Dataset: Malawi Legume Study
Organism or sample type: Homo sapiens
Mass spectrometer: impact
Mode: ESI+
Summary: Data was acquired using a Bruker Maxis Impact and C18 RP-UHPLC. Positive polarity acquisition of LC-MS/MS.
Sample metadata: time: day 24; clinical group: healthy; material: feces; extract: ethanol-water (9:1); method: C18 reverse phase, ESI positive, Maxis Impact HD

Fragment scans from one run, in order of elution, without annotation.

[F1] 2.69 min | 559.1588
# Ion m/z	intensity
556.294	11
556.255	9
500.072	8
434.931	7
355.770	7
352.112	17
343.267	8
334.095	25
293.020	8
209.059	13
208.060	56
206.125	13
205.126	8
190.052	27
162.055	100
162.027	13
144.048	8
118.087	23

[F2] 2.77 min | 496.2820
# Ion m/z	intensity
496.282	100
494.264	16
493.280	13
493.237	15
485.770	10
439.209	12
350.238	13
324.228	13
300.074	12
280.892	10
277.187	11
275.061	10
266.044	12
207.121	23
206.118	24
159.096	10
147.045	34
130.063	16

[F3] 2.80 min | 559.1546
# Ion m/z	intensity
548.165	8
513.280	6
482.218	6
428.044	6
396.985	7
352.099	13
352.059	6
334.093	14
310.698	6
289.846	7
263.051	6
217.117	6
208.061	30
190.047	23
163.059	10
162.055	100
131.953	6
116.048	7

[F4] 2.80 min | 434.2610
# Ion m/z	intensity
321.212	5
319.063	5
307.180	5
304.019	5
297.995	5
292.203	36
291.068	6
275.171	11
274.188	8
238.924	5
226.075	5
211.145	28
204.102	44
203.130	5
147.044	100
126.054	6
119.051	11
86.097	7

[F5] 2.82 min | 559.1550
# Ion m/z	intensity
559.150	14
519.011	10
479.149	11
427.447	10
409.168	9
382.167	10
353.103	16
352.109	40
334.094	22
315.114	9
307.029	9
276.051	9
213.012	10
209.070	12
208.057	41
206.121	9
190.053	19
162.056	100

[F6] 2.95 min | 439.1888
# Ion m/z	intensity
439.187	100
436.863	7
422.168	17
377.084	9
368.652	7
363.946	7
340.296	6
325.071	7
323.084	11
315.136	9
302.014	6
298.110	8
293.044	7
267.047	7
249.090	6
215.894	6
201.052	11
120.079	6

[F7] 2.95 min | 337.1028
# Ion m/z	intensity
337.105	100
335.192	4
321.086	4
317.193	4
295.036	4
293.023	4
262.095	4
255.025	6
253.106	4
229.051	4
216.099	5
186.012	4
182.084	20
177.134	7
147.046	5
136.076	6
134.061	4
120.988	5

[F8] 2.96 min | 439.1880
# Ion m/z	intensity
439.187	100
422.157	10
390.252	9
383.019	11
361.127	11
360.994	10
347.739	8
339.224	9
325.102	14
291.066	12
268.069	9
267.095	9
256.062	15
234.893	8
201.057	16
158.031	11
147.047	12
137.062	21

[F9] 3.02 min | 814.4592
# Ion m/z	intensity
814.455	100
797.467	7
796.432	12
756.466	7
755.608	7
755.445	19
754.437	43
592.391	9
574.367	7
560.556	7
546.358	9
545.338	7
440.275	7
412.826	7
352.137	7
345.209	8
297.948	7
255.213	13

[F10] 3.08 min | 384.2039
# Ion m/z	intensity
384.205	51
382.166	7
375.188	7
363.067	10
324.183	9
261.131	42
260.127	100
231.135	9
230.086	7
201.109	12
201.076	7
198.972	10
195.123	11
188.083	9
167.057	9
147.046	7
136.077	8
98.986	9

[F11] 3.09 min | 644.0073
# Ion m/z	intensity
644.011	100
642.325	14
622.082	13
602.019	10
590.817	11
580.253	14
577.983	11
518.690	14
487.575	10
484.269	11
478.563	12
468.469	17
463.834	10
400.455	10
332.240	11
269.933	9
268.049	9
178.058	17

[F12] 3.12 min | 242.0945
# Ion m/z	intensity
242.095	100
238.018	3
229.088	12
222.084	4
222.002	3
216.023	3
215.021	6
214.070	7
197.014	11
187.076	4
179.003	9
174.042	3
160.993	10
151.005	4
138.064	6
137.060	41
135.042	3
122.034	3

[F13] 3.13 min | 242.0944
# Ion m/z	intensity
242.096	100
237.138	4
235.054	3
229.088	10
220.005	4
215.023	5
198.086	3
197.016	7
192.011	7
181.087	4
178.999	11
178.046	3
174.045	5
160.986	6
155.049	3
138.066	3
137.060	17
112.078	3

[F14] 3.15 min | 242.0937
# Ion m/z	intensity
242.095	100
239.024	6
237.132	6
215.025	9
211.076	6
198.924	7
196.990	6
182.092	6
177.070	8
174.045	11
169.018	5
160.990	15
151.123	6
141.049	7
137.060	36
122.032	10
90.996	6
83.021	6

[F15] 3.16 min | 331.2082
# Ion m/z	intensity
331.211	100
329.184	7
329.134	8
327.078	7
323.064	7
312.169	7
311.101	11
287.077	8
280.942	10
279.139	7
242.950	7
242.098	8
233.090	7
208.043	8
185.114	11
158.996	8
150.067	7
149.063	11

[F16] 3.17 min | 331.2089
# Ion m/z	intensity
331.210	100
329.195	35
324.658	7
306.949	7
303.184	11
292.246	8
259.090	9
255.117	7
239.247	10
230.062	7
211.129	13
201.161	10
195.100	10
170.078	8
161.108	7
160.992	8
149.064	12
140.070	12

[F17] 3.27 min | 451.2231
# Ion m/z	intensity
451.219	100
449.224	9
449.182	10
408.078	7
402.329	7
373.130	7
361.084	6
348.226	7
341.239	7
314.169	6
304.670	7
286.161	6
237.162	6
237.119	7
233.034	6
180.098	8
177.031	6
148.091	10

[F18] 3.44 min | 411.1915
# Ion m/z	intensity
411.196	72
409.205	15
266.157	19
265.151	58
261.117	12
236.148	14
235.143	65
222.101	11
219.104	10
218.117	13
178.064	12
177.055	100
177.023	14
167.024	10
147.045	39
145.026	23
117.033	10
100.081	10

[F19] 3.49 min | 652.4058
# Ion m/z	intensity
652.414	22
473.348	21
472.345	83
457.154	12
454.327	17
443.332	29
443.317	32
413.319	27
412.321	100
412.282	16
337.106	31
274.222	31
273.220	59
255.213	15
161.127	29
136.076	14
135.081	34
123.080	16

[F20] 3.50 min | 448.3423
# Ion m/z	intensity
448.347	100
431.334	17
430.328	56
428.332	9
416.996	9
392.256	8
389.084	10
368.060	8
348.007	8
337.889	8
302.136	10
273.224	32
199.153	7
196.135	7
161.137	10
158.118	9
133.098	11
128.071	11

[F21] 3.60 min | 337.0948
# Ion m/z	intensity
331.215	19
325.148	18
324.144	100
315.161	18
311.847	16
305.071	18
302.134	27
284.756	18
255.893	16
250.937	21
209.253	17
207.069	26
201.042	16
187.013	22
175.117	15
170.012	19
125.079	55
105.074	15

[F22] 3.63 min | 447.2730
# Ion m/z	intensity
447.273	28
431.337	34
430.331	100
429.318	9
428.314	15
418.866	8
415.733	7
412.337	7
412.059	7
382.961	7
377.878	8
307.067	7
298.192	7
267.075	10
161.002	8
137.039	9
128.070	14
116.077	7

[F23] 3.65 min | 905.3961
# Ion m/z	intensity
905.393	100
897.044	5
890.383	11
803.717	6
731.340	5
699.096	5
599.245	5
597.215	8
564.750	4
475.181	5
457.374	5
349.090	5
301.053	6
244.090	6
191.030	4
190.045	5
146.062	5
128.072	5

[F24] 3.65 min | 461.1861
# Ion m/z	intensity
461.184	100
458.229	8
438.691	9
431.186	8
397.482	8
380.193	10
361.081	8
357.154	8
338.093	8
331.182	11
325.109	8
300.148	8
292.842	8
281.098	10
266.077	9
253.193	8
237.101	8
201.164	13

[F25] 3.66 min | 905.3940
# Ion m/z	intensity
905.401	100
903.437	4
828.372	4
812.632	5
695.440	4
684.809	6
613.249	5
610.734	4
598.228	5
597.223	7
584.175	5
561.250	4
560.231	4
534.664	5
491.513	4
475.143	4
465.201	4
378.123	5

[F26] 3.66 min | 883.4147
# Ion m/z	intensity
618.243	15
617.243	16
591.140	13
589.259	20
535.465	11
533.033	11
439.190	37
422.170	16
324.095	16
323.090	100
323.056	15
313.129	12
298.099	18
295.102	16
291.066	18
267.154	13
256.068	12
201.061	26

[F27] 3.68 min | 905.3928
# Ion m/z	intensity
905.398	100
903.451	10
864.913	12
828.194	11
728.836	10
719.243	12
709.877	16
684.043	17
546.621	16
534.282	10
496.262	12
480.230	10
422.086	10
379.162	10
351.082	12
260.088	11
162.053	15
121.030	10

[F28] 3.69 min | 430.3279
# Ion m/z	intensity
430.332	100
425.135	11
398.253	11
372.161	9
354.007	10
329.161	13
327.155	14
313.043	11
304.121	11
302.129	15
285.070	13
279.053	12
215.021	12
177.048	9
147.116	9
135.116	9
128.953	12
92.079	10

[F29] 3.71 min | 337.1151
# Ion m/z	intensity
330.209	11
324.143	100
320.168	16
315.134	11
313.212	14
310.111	13
271.935	16
267.085	11
257.158	11
252.053	13
213.037	11
211.084	16
206.198	13
198.184	15
195.019	10
150.053	10
125.089	11
87.032	20

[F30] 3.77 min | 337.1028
# Ion m/z	intensity
337.103	100
331.216	5
328.166	4
325.049	4
324.133	4
322.140	4
317.024	4
316.870	4
309.972	4
305.181	5
294.979	5
282.041	5
257.118	4
254.118	6
227.934	4
213.115	3
126.090	10
84.080	4

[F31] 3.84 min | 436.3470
# Ion m/z	intensity
436.345	100
418.338	14
408.095	16
407.084	12
403.005	15
402.655	12
400.335	25
383.330	12
382.312	14
365.708	14
328.283	11
311.976	13
295.992	13
281.986	14
224.937	12
136.923	12
136.075	14
128.106	13

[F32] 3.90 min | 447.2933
# Ion m/z	intensity
447.294	100
445.344	7
445.266	9
444.721	10
429.319	9
419.101	7
419.013	9
339.263	9
339.044	8
304.175	7
273.219	11
205.061	8
180.084	8
177.057	7
173.121	7
161.127	7
147.117	15
131.081	7

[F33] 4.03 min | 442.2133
# Ion m/z	intensity
434.856	30
429.432	30
429.043	40
412.128	31
408.111	34
400.143	30
379.058	30
351.084	87
334.094	31
308.074	37
253.035	30
205.020	28
177.055	100
145.026	48
137.057	43
132.084	27
115.091	36
85.027	72

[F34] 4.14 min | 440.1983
# Ion m/z	intensity
417.105	6
375.113	6
368.169	6
357.239	6
351.090	7
348.368	8
318.147	8
237.017	6
235.088	6
203.060	7
195.094	6
178.060	16
177.054	100
149.057	14
145.027	29
117.030	7
114.030	6
108.079	6

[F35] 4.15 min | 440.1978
# Ion m/z	intensity
422.152	4
401.311	4
397.009	4
376.002	4
351.092	5
308.071	7
275.079	3
198.972	4
187.042	5
178.060	4
177.055	100
177.001	5
145.029	14
138.052	3
135.117	3
134.034	3
118.037	3
117.035	4

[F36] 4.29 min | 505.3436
# Ion m/z	intensity
505.340	100
503.284	7
477.664	7
461.011	8
449.955	8
446.102	8
420.271	8
391.152	9
379.038	8
372.419	7
370.128	8
356.174	7
341.118	7
268.213	8
240.120	6
233.088	8
185.128	9
170.949	7

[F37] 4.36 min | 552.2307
# Ion m/z	intensity
531.198	9
530.213	45
530.171	9
529.212	100
518.333	8
511.204	25
493.192	14
452.903	11
443.443	8
431.246	13
415.042	15
414.239	13
413.239	33
396.223	11
331.174	13
291.808	9
247.090	8
168.862	10

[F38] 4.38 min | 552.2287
# Ion m/z	intensity
530.212	32
529.213	100
512.209	13
511.203	30
494.193	19
456.336	15
432.253	19
431.248	14
414.237	24
413.242	33
411.222	17
397.226	13
396.223	14
395.223	17
315.975	15
242.123	12
121.102	16
117.086	14

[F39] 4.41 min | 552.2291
# Ion m/z	intensity
534.231	7
531.216	9
530.219	20
529.216	100
519.901	6
512.205	14
511.203	18
496.380	6
493.196	14
431.251	26
414.240	10
413.240	24
395.234	9
317.127	6
268.976	6
249.081	6
215.183	7
136.922	7

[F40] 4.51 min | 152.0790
# Ion m/z	intensity
148.028	11
141.070	14
138.067	100
138.023	9
135.029	15
130.063	28
129.062	60
126.045	15
119.020	12
117.051	16
116.039	15
115.997	9
108.039	13
101.035	22
98.002	17

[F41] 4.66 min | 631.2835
# Ion m/z	intensity
631.283	100
629.248	16
509.217	15
509.148	14
508.206	15
403.103	12
401.145	15
381.117	12
367.138	16
365.139	95
348.121	12
347.129	39
329.120	15
303.172	24
254.079	22
240.058	24
204.081	12
133.100	13

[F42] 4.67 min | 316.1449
# Ion m/z	intensity
316.146	7
305.123	4
304.176	9
303.168	23
303.120	3
273.141	3
252.305	3
242.065	3
241.054	3
240.057	22
237.148	3
184.114	3
181.105	10
180.101	100
178.055	3
149.060	19
138.093	5
124.077	10

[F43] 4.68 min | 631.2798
# Ion m/z	intensity
631.283	100
508.208	8
506.192	13
452.195	12
401.143	8
400.126	9
366.142	19
365.140	51
359.137	13
357.114	7
348.131	13
347.127	32
329.120	10
303.165	8
258.072	7
240.050	9
222.045	14
180.104	10

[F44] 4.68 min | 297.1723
# Ion m/z	intensity
291.171	8
272.157	7
271.136	9
268.155	8
235.125	14
225.137	13
181.100	9
180.104	38
167.091	24
166.088	100
164.069	14
154.077	53
131.073	26
127.095	7
126.093	32
125.084	25
124.073	14
96.083	11

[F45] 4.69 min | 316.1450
# Ion m/z	intensity
316.149	23
304.177	7
303.171	44
258.066	11
240.053	36
222.051	6
204.031	8
196.059	9
181.106	11
180.101	100
167.089	5
166.090	8
155.018	5
149.057	17
134.096	13
125.076	6
124.076	23
121.088	7

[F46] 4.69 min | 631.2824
# Ion m/z	intensity
631.282	100
629.266	8
507.205	10
506.191	9
400.129	9
383.125	8
365.138	19
359.129	11
348.135	10
347.135	7
345.145	7
329.120	8
321.092	7
240.059	8
224.060	12
222.046	9
180.100	23
124.075	7

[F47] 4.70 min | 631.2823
# Ion m/z	intensity
631.283	100
509.213	19
375.024	9
365.138	50
359.124	14
349.138	11
348.136	12
347.133	47
339.132	12
329.124	14
303.173	11
299.127	10
297.113	13
232.973	9
231.995	17
180.104	14
178.053	11
87.057	9

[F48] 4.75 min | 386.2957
# Ion m/z	intensity
386.292	100
372.909	10
360.997	9
360.252	10
356.147	8
337.029	10
302.961	10
302.070	9
273.025	11
256.217	9
247.133	16
213.060	9
183.178	12
147.117	10
136.120	9
105.070	8
85.029	8
83.086	13

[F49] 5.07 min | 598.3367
# Ion m/z	intensity
583.342	11
512.173	8
510.748	9
491.119	10
437.196	11
413.091	11
389.905	11
385.353	13
355.251	12
335.207	9
269.128	9
226.140	11
209.068	15
208.061	100
190.052	34
163.060	17
162.055	47
133.970	10

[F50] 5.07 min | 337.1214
# Ion m/z	intensity
312.990	44
312.913	100
309.171	29
304.054	47
303.176	54
295.072	47
293.133	37
283.002	31
282.023	44
264.238	32
261.120	49
243.135	32
223.020	36
192.114	49
180.105	46
177.017	44
139.010	29
110.073	36

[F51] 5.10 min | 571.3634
# Ion m/z	intensity
571.363	100
553.026	6
507.086	5
488.058	6
482.262	8
467.156	6
447.079	5
440.108	5
435.978	5
408.773	5
387.950	5
386.263	5
358.157	6
310.989	5
220.096	5
179.008	5
162.109	6
158.076	5

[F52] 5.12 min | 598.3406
# Ion m/z	intensity
572.949	11
550.408	12
542.488	10
532.227	11
483.154	12
363.863	10
356.274	14
355.260	38
337.253	9
313.152	14
297.101	8
295.192	9
269.131	10
232.963	8
227.145	8
208.062	100
190.048	17
162.055	58

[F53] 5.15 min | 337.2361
# Ion m/z	intensity
337.235	100
335.220	19
331.210	19
330.181	12
329.184	11
319.268	12
317.145	14
273.979	12
270.112	10
243.209	13
237.054	15
224.099	19
218.866	9
165.089	10
161.130	10
136.925	23
98.979	12
84.079	17

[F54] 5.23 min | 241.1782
# Ion m/z	intensity
241.179	100
223.212	9
218.998	8
217.121	9
209.111	8
205.022	17
201.994	6
197.100	6
180.003	7
153.063	7
151.098	6
148.969	10
144.115	9
121.100	7
81.074	9
79.048	9

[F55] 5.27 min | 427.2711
# Ion m/z	intensity
427.268	100
406.684	24
396.044	23
386.080	27
385.965	28
384.719	28
285.241	25
232.177	25
190.166	23
149.128	28
147.115	52
138.053	22
134.077	43
133.102	22
124.016	25
98.094	25
85.029	37
81.068	24

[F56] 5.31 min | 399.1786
# Ion m/z	intensity
399.178	100
383.332	47
369.129	7
365.317	8
297.261	6
282.784	6
273.217	12
249.911	7
232.915	6
229.203	6
201.165	7
162.134	6
147.115	8
135.114	9
131.089	10
123.107	6
115.958	6
85.024	7

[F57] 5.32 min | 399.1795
# Ion m/z	intensity
399.178	100
397.232	11
384.456	8
383.326	39
352.000	13
336.115	9
300.287	10
286.879	11
280.142	9
277.910	9
255.215	12
215.179	8
185.114	8
183.140	8
175.149	8
160.044	9
137.139	10
133.971	11

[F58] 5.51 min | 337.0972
# Ion m/z	intensity
335.291	85
330.923	48
320.262	79
313.204	55
313.128	64
303.176	61
297.875	64
288.062	76
272.902	79
268.033	94
245.175	100
219.012	70
210.965	79
180.103	85
157.018	51
140.073	82
133.081	61
130.050	55

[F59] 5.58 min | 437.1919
# Ion m/z	intensity
437.196	100
435.317	18
435.048	9
422.258	14
417.251	8
400.264	9
371.169	9
299.303	8
299.262	43
275.047	10
236.956	9
233.913	9
229.095	11
228.085	11
205.093	9
190.968	10
173.020	10
99.044	7

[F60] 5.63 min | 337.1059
# Ion m/z	intensity
337.105	100
324.139	8
318.137	10
312.719	11
311.857	8
297.236	9
278.112	7
276.889	9
274.923	10
266.047	11
256.042	7
255.130	10
249.180	7
249.151	16
201.168	8
194.919	10
137.095	7
136.010	13
